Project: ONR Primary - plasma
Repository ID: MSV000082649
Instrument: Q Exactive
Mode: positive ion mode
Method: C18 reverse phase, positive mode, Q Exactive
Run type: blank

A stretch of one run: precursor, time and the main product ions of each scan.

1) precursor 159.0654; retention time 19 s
54.9000 120
58.0656 228
76.9333 159
116.9663 660
117.9598 999
130.9818 906
131.9536 152
135.9697 241
136.9773 133
139.8608 143
144.9978 660
156.9976 161

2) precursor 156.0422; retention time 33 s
72.9375 95
74.0970 111
98.1108 58
113.9641 111
115.9643 241
156.0423 999

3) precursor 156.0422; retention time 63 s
54.0059 59
66.0646 49
74.0967 225
92.0998 51
97.8739 50
113.9636 84
115.9642 87
130.0631 102
132.9746 59
156.0423 999

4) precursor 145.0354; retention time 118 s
84.9599 129
97.0076 102
122.0192 999

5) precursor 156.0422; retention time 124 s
62.9485 35
72.0148 37
72.9374 71
73.9378 39
74.0968 168
113.9637 154
115.9640 43
156.0423 999

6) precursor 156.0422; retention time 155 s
72.9374 128
74.0967 254
74.9376 59
77.0027 45
83.0847 51
113.9637 126
114.9660 62
115.9643 106
116.0025 67
130.0629 60
131.9742 76
133.9743 69
156.0422 999

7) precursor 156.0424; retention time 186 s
65.9103 40
72.9376 241
74.0969 52
113.9638 246
115.9643 203
156.0423 999

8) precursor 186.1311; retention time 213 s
55.9331 58
61.0109 70
62.9901 78
74.0966 85
75.0262 119
77.0055 86
79.0213 460
84.9056 88
84.9597 131
91.9122 93
93.0367 434
95.0158 176
98.8851 77
107.0525 122
145.1040 83
163.1147 999

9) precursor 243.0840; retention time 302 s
88.0759 556
145.0277 76
226.0811 999
243.0830 653

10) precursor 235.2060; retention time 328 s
61.0013 44
121.8322 51
235.2055 999

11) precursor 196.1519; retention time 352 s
72.9373 182
79.0214 35
81.0702 95
90.9477 33
91.0575 420
93.0365 38
105.0734 39
107.0525 113
113.9638 999
131.9743 490
149.9848 38
173.0008 50
173.1360 238

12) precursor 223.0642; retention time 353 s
83.0857 226
166.0962 217
223.0641 999
